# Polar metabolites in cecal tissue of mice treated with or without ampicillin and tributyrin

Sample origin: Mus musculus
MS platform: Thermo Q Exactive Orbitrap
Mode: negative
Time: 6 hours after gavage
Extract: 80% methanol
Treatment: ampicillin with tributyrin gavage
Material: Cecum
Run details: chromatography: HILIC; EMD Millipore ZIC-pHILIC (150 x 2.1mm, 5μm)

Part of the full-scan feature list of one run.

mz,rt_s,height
109.041,1208,1.5e5
172.958,1208,5.2e4
103.040,1210,1.5e5
111.009,1212,1.0e5
83.025,1214,1.3e5
164.960,1216,1.3e5
128.960,1218,2.2e5
258.992,1218,5.6e4
112.052,1228,2.1e5
118.051,1228,1.0e5
254.926,1228,6.8e4
115.040,1231,8.1e4
165.019,1233,1.4e5
124.007,1233,1.3e5
143.916,1233,1.3e5
103.999,1237,1.1e5
72.995,1237,7.5e4
194.906,1239,5.0e5
164.957,1241,2.1e5
117.929,1241,2.0e5
195.906,1241,7.9e4
246.992,1241,5.2e4
72.995,1243,6.5e4
84.009,1245,3.7e5
118.927,1245,5.3e4
114.934,1247,8.9e4
133.014,1247,7.6e4
134.895,1247,6.3e4
106.041,1249,2.3e5
75.009,1249,2.0e5
107.036,1249,7.2e4
72.995,1257,7.1e4
112.052,1259,1.8e5
103.040,1263,1.6e5
111.009,1263,6.2e4
90.028,1265,1.5e5
90.028,1279,1.7e5
106.041,1281,1.5e5
72.995,1281,7.4e4
111.009,1281,5.9e4
